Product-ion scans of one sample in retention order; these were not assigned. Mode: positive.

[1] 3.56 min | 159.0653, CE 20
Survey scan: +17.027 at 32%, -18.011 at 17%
84.0807 100
97.1014 74

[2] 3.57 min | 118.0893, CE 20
72.0805 100

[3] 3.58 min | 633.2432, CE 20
89.0599 100
299.1357 80
631.2438 72

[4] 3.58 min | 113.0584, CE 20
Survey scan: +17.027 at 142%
70.0652 100

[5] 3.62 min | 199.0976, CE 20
93.0695 100

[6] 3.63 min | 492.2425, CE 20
289.1916 84
290.1925 27
457.2833 29
465.2257 100
466.2231 30
492.2364 94

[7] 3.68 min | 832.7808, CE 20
89.0600 100
103.0743 50
133.0860 87
147.1024 38
177.1110 35
191.1287 41

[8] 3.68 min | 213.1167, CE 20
89.0597 62
149.0963 64
159.0818 56
177.0916 100

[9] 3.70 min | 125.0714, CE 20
100.0759 100

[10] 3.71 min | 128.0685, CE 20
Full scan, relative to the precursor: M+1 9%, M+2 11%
70.0650 100
100.0753 73

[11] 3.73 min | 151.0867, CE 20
123.0808 100

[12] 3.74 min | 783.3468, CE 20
87.0805 24
89.0595 100
101.0595 20
101.0962 24
103.0755 52
115.1116 22
129.0903 24
133.0862 60
147.1021 51
161.1187 24
177.1115 35
184.0732 32
191.1266 26
205.1441 30

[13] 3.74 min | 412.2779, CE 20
119.0865 26
357.2776 100
358.2817 38

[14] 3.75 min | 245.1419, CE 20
79.0539 17
81.0696 24
95.0488 10
95.0854 65
105.0695 26
113.0597 16
123.0812 100
124.0847 11
134.0606 40
141.0925 12
149.0968 16
151.0756 37
169.0854 15
177.0908 32
187.0964 12
195.1016 22
213.1115 14
227.1279 21

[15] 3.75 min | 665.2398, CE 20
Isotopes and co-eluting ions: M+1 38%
89.0599 72
103.0756 46
133.0865 59
147.1035 34
315.1341 71
333.1103 29
443.1464 37
461.1509 29
529.2084 42
647.2335 32
665.2455 100

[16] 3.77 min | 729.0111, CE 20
87.0799 17
89.0598 100
101.0591 16
103.0760 38
117.0924 19
133.0871 62
145.1232 18
147.1027 39
177.1132 22
191.1312 20

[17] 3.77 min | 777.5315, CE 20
87.0813 19
89.0597 100
101.0962 29
103.0750 43
115.1132 21
117.0916 18
131.1084 19
133.0872 70
147.1027 39
161.1181 16
177.1125 23
191.1289 28

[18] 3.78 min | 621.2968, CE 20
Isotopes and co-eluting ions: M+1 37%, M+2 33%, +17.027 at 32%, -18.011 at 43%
89.0599 34
361.2722 100
363.2875 36

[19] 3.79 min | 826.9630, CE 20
89.0595 100
103.0751 66
133.0871 90
147.1019 54
191.1283 37
205.1438 42
549.4864 41

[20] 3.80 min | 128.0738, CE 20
70.0653 100
84.0803 44
100.0760 63

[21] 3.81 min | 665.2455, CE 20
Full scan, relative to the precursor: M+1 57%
89.0599 97
103.0756 28
133.0867 68
147.1034 31
177.1124 44
315.0981 30
315.1343 78
443.1469 47
461.1534 31
647.2348 31
665.2465 100

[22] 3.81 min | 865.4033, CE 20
89.0601 100
133.0873 99
603.5340 72

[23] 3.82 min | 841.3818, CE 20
87.0804 29
89.0598 100
103.0756 66
133.0870 63
147.1024 37
159.1386 26
177.1138 25
191.1269 28

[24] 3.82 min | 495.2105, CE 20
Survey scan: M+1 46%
83.0601 16
231.1162 33
274.1586 19
290.1922 16
301.1686 100
302.1708 14
466.2262 18
495.2123 33

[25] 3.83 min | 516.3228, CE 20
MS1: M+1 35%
135.1167 96
269.2257 75
287.2374 100

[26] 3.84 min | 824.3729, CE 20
89.0597 100
103.0755 61
115.1123 28
133.0864 71
147.1028 50
177.1134 41
191.1293 34
549.4858 31

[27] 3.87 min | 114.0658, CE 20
70.0653 47
114.0660 100

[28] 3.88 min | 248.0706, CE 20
81.0703 4
93.0700 6
95.0489 8
105.0694 4
107.0851 8
111.0429 4
131.0861 9
134.0607 100
135.0636 10
137.0609 5
149.0959 10
159.0811 8
177.0914 28
178.0938 4
181.0729 5
195.1018 19
213.1124 16
246.2067 4

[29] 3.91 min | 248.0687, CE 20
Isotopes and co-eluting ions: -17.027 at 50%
93.0702 6
95.0493 7
105.0702 4
107.0860 8
109.0651 5
117.0702 7
131.0859 6
134.0606 100
135.0631 6
137.0604 4
149.0968 15
159.0812 11
177.0914 31
178.0953 5
181.0724 8
195.1016 17
213.1122 21
246.2054 4

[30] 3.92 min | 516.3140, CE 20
93.0697 75
95.0854 76
107.0860 44
109.1009 76
121.1013 69
123.1168 48
127.1123 43
135.1167 72
147.1182 60
177.1645 48
181.0721 42
269.2270 72
287.2367 100
289.2503 61

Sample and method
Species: Homo sapiens
Mass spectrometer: Bruker Impact II QqTOF
Study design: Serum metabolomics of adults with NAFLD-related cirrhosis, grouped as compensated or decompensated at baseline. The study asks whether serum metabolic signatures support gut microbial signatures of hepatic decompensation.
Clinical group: compensated NAFLD-related cirrhosis
Material: serum
Method: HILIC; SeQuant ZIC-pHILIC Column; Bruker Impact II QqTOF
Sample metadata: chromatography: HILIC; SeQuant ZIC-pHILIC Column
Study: Cirrhosis-related metabolomics study
